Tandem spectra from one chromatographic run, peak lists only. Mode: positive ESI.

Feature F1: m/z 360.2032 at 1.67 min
Product m/z,rel. int.
102.053,31
130.046,29
147.072,32
148.055,66
185.159,100
245.127,31
247.121,35
263.872,27
338.901,33
339.213,27

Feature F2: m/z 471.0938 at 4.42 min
Product m/z,rel. int.
133.060,11
206.914,9
223.079,33
224.085,13
244.162,26
247.040,100
248.045,25
269.028,9
326.881,10
332.845,11

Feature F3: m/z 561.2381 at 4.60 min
Product m/z,rel. int.
133.081,13
304.378,13
318.836,17
386.169,16
423.159,13
485.106,13
545.512,14
559.161,46
559.326,15
561.236,100

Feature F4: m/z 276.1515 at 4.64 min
Product m/z,rel. int.
172.076,28
175.060,30
184.067,38
198.088,46
198.925,68
200.923,25
216.935,70
218.929,27
234.944,100
258.142,42

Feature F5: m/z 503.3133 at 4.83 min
Product m/z,rel. int.
242.145,19
243.151,8
244.162,100
245.166,17
258.141,9
260.157,64
261.160,12
321.201,7
339.211,7
437.002,5

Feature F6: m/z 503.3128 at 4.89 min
Product m/z,rel. int.
202.242,2
242.146,5
243.154,3
244.163,100
245.165,26
258.141,11
259.145,5
260.156,60
261.160,10
321.204,3

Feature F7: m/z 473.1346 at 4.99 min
Product m/z,rel. int.
205.015,23
266.912,12
351.017,12
399.919,13
409.160,63
410.164,45
417.072,22
429.282,11
461.785,12
473.133,100

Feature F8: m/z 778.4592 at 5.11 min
Product m/z,rel. int.
260.157,100
261.159,22
308.134,12
405.000,21
421.029,72
422.033,17
423.030,17
439.028,10
463.074,17
464.079,15

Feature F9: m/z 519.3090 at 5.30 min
Product m/z,rel. int.
258.137,2
258.178,13
259.182,5
260.157,100
261.160,20

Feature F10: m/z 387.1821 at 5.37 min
Product m/z,rel. int.
175.010,100
178.023,23
227.040,28
275.057,23
316.113,59
331.120,27
334.122,36
334.858,29
352.137,21
354.871,20

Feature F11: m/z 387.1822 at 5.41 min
Product m/z,rel. int.
175.011,100
176.015,11
193.022,13
231.071,13
233.888,12
251.905,11
275.062,21
298.109,12
331.118,16
335.123,10

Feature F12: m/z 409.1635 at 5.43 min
Product m/z,rel. int.
316.039,36
321.199,58
322.205,26
332.850,18
334.851,20
339.208,83
340.210,21
357.222,30
370.868,23
409.168,100

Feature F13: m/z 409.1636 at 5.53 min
Product m/z,rel. int.
232.933,26
314.842,15
321.199,24
339.210,82
352.864,16
353.215,16
357.217,26
366.850,16
394.805,16
409.165,100

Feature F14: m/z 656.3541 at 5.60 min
Product m/z,rel. int.
51.977,13
248.134,12
270.178,36
272.192,100
273.196,16
274.196,17
281.130,35
422.304,11
428.837,13
472.437,14

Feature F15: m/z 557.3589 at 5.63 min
Product m/z,rel. int.
270.177,57
271.181,13
272.192,100
273.195,21
284.194,10
286.172,64
287.175,10
288.188,58
288.915,5
289.193,8

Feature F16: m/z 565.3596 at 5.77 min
Product m/z,rel. int.
272.189,5
273.200,2
292.158,14
293.163,4
294.174,100
295.177,23
296.191,3
310.166,3
312.185,4

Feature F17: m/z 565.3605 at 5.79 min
Product m/z,rel. int.
272.190,9
288.189,14
289.186,10
292.154,7
294.174,100
295.178,17
296.190,7
312.188,8
313.193,6
446.412,5

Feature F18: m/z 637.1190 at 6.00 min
Product m/z,rel. int.
260.158,46
261.160,13
276.925,14
333.982,15
536.074,100
537.078,34
538.078,16
539.070,11
559.144,12
637.119,19

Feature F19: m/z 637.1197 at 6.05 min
Product m/z,rel. int.
260.157,26
289.003,12
294.933,8
333.980,16
459.089,9
492.102,9
536.075,100
537.075,28
538.078,9
637.122,8

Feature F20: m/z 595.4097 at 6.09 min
Product m/z,rel. int.
125.150,9
272.022,8
277.886,8
286.211,12
296.195,34
298.210,100
298.245,8
299.212,28
314.201,8
462.794,7

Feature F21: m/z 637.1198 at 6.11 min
Product m/z,rel. int.
260.155,52
261.159,25
294.937,21
333.981,36
459.095,21
534.060,25
536.073,100
537.079,47
538.080,18
559.140,22

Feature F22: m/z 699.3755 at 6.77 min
Product m/z,rel. int.
260.157,20
315.092,15
407.262,25
425.237,16
484.143,13
503.235,15
517.777,12
553.318,14
697.389,24
699.374,100

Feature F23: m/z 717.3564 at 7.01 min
Product m/z,rel. int.
245.028,35
263.037,28
319.131,23
373.143,22
392.160,22
448.254,22
519.201,21
537.210,51
565.238,23
717.355,100

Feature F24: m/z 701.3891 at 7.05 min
Product m/z,rel. int.
183.144,8
409.274,23
417.152,10
452.806,7
503.230,8
555.339,10
573.337,8
596.771,8
633.444,8
701.388,100

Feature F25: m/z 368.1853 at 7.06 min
Product m/z,rel. int.
111.055,51
179.968,100
197.988,43
258.130,42
273.094,54
283.856,42
291.102,56
320.995,41
321.198,62
339.210,95

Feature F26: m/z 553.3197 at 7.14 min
Product m/z,rel. int.
120.044,9
211.124,52
270.178,10
297.244,9
357.181,51
358.176,18
407.264,60
408.266,37
450.266,9
553.322,100

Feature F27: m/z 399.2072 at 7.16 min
Product m/z,rel. int.
157.995,45
159.004,100
183.063,14
232.090,24
248.996,15
305.841,14
311.290,31
312.165,21
313.172,24
399.207,23

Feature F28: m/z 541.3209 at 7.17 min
Product m/z,rel. int.
169.042,13
187.052,11
211.123,36
225.141,15
357.180,44
358.180,10
391.153,9
395.265,52
396.267,15
541.319,100

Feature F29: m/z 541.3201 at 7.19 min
Product m/z,rel. int.
211.124,28
270.272,49
357.180,32
358.178,24
362.957,18
386.466,22
395.265,24
395.475,20
410.836,18
541.319,100

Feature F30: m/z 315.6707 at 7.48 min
Product m/z,rel. int.
123.099,85
135.117,93
180.938,73
231.886,73
244.080,85
250.886,80
255.116,100
260.900,73
274.135,79
301.083,75

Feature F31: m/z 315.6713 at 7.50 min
Product m/z,rel. int.
129.050,68
175.058,64
209.077,56
238.120,85
245.099,76
255.118,91
273.126,100
274.131,65
287.106,58
295.125,58

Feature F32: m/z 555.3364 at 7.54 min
Product m/z,rel. int.
169.040,13
211.123,41
239.155,21
269.097,12
357.180,61
359.188,14
385.212,26
409.279,70
410.283,15
555.338,100

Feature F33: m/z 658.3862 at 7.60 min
Product m/z,rel. int.
164.006,31
495.383,14
517.373,100
518.380,31
519.374,19
535.379,13
541.783,15
615.344,31
616.351,14
658.388,15

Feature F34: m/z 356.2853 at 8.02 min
Product m/z,rel. int.
171.872,7
193.942,8
194.907,11
232.075,8
252.862,8
273.882,8
280.878,8
282.029,8
345.785,7
356.283,100

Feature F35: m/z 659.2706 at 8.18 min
Product m/z,rel. int.
362.073,15
365.126,12
377.205,12
405.131,14
407.300,15
425.519,12
439.738,18
584.680,12
608.303,14
659.272,100

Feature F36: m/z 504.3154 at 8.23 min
Product m/z,rel. int.
113.922,15
139.013,13
194.122,14
236.124,22
340.875,14
388.226,24
392.191,13
444.298,42
445.295,13
504.314,100

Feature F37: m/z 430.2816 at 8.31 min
Product m/z,rel. int.
174.968,9
313.197,16
317.045,9
317.201,9
318.157,100
319.159,23
331.202,21
358.240,10
384.662,10
430.282,93

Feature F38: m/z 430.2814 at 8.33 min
Product m/z,rel. int.
81.943,10
152.948,9
220.122,10
237.047,11
295.194,18
310.954,9
311.281,14
317.187,10
318.163,100
430.281,67

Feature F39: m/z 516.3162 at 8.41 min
Product m/z,rel. int.
218.096,21
220.129,34
248.120,82
249.123,21
266.130,75
317.157,27
344.173,30
404.192,18
456.292,40
516.316,100

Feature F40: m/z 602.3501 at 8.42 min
Product m/z,rel. int.
258.143,11
274.136,10
292.146,22
321.202,15
348.207,12
409.264,11
521.383,13
542.333,20
543.329,11
602.350,100

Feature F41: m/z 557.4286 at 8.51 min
Product m/z,rel. int.
378.279,100
378.353,10
378.783,70
379.282,14
379.288,21
380.282,10
387.798,9
398.798,8
466.846,9
543.006,9

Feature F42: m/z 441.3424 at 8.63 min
Product m/z,rel. int.
254.135,15
285.874,23
291.884,11
300.142,12
316.103,11
324.232,13
332.098,12
367.094,12
399.228,14
441.342,100

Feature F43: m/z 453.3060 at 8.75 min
Product m/z,rel. int.
129.060,16
153.117,14
189.155,13
212.148,13
231.128,16
295.204,14
342.078,13
360.244,13
367.986,13
453.304,100

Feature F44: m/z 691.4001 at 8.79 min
Product m/z,rel. int.
160.086,13
292.881,11
314.087,13
413.263,12
487.312,11
577.756,12
633.414,11
647.230,11
689.400,13
691.403,100

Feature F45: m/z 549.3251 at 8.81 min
Product m/z,rel. int.
161.056,11
207.059,25
225.069,57
226.072,13
377.177,18
378.185,11
437.202,50
489.306,33
490.308,17
549.324,100

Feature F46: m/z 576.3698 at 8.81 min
Product m/z,rel. int.
144.074,6
286.180,6
297.134,7
352.837,7
373.336,8
394.840,8
535.316,6
573.406,10
574.400,6
576.368,100

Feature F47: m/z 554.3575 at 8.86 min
Product m/z,rel. int.
185.075,18
251.088,7
353.297,7
376.900,8
400.815,8
480.160,9
480.787,7
551.339,75
552.339,48
554.356,100

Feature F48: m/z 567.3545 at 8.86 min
Product m/z,rel. int.
158.956,20
226.943,24
277.169,100
280.185,22
327.149,52
328.151,39
390.837,20
532.345,28
532.840,21
565.403,20

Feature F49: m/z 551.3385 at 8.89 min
Product m/z,rel. int.
174.997,24
207.057,38
225.069,43
281.129,38
379.197,33
437.200,27
490.303,33
491.319,36
549.325,100
551.339,97

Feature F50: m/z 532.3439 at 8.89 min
Product m/z,rel. int.
94.962,6
144.077,6
210.107,5
227.072,5
262.914,5
327.223,8
430.796,5
463.295,11
464.299,6
532.345,100

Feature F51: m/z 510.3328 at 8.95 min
Product m/z,rel. int.
219.081,6
257.249,7
312.331,8
327.205,7
333.179,8
341.266,6
354.768,6
507.823,8
508.163,6
510.332,100

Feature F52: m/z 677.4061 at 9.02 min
Product m/z,rel. int.
233.070,19
296.199,18
445.060,18
477.315,19
618.382,17
619.366,17
648.506,17
675.395,18
675.451,17
677.407,100

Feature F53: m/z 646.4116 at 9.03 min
Product m/z,rel. int.
280.150,10
320.142,17
341.226,16
359.237,9
472.251,10
586.394,15
587.401,13
589.348,13
644.396,56
646.411,100

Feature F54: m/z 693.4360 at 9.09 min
Product m/z,rel. int.
115.069,13
211.092,21
217.077,13
277.110,13
288.912,18
407.200,16
438.198,14
440.815,13
498.293,15
693.436,100

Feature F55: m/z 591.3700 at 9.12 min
Product m/z,rel. int.
244.721,13
328.761,15
362.842,12
390.858,14
457.177,14
460.806,16
461.240,29
520.147,13
567.437,16
591.370,100

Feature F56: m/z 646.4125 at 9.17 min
Product m/z,rel. int.
226.944,16
242.921,14
280.147,15
281.149,12
387.222,12
398.864,15
586.390,26
586.456,13
644.396,29
646.411,100

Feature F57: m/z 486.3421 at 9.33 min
Product m/z,rel. int.
202.116,4
244.086,4
262.095,8
351.017,3
374.218,55
375.223,18
425.392,3
435.399,3
469.015,4
486.341,100

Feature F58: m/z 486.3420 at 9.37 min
Product m/z,rel. int.
250.719,6
262.096,17
263.099,8
263.982,5
374.220,71
375.225,19
377.179,5
398.258,5
484.492,6
486.343,100

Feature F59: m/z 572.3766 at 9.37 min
Product m/z,rel. int.
202.122,13
226.950,13
248.123,30
359.212,14
371.144,15
400.237,43
460.258,24
461.281,23
512.358,15
572.378,100

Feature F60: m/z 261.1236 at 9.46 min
Product m/z,rel. int.
130.059,9
146.054,12
147.064,13
163.049,6
175.057,100
176.062,29
188.065,19
189.066,16
235.130,9
261.127,11

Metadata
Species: Pseudomonas aeruginosa
Instrument: maXis
Sample: strain: clinical isolate; method: maXis; extract: crude extract
Data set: Pseudomonas aeruginosa clinic isolates crude extraction Dataset
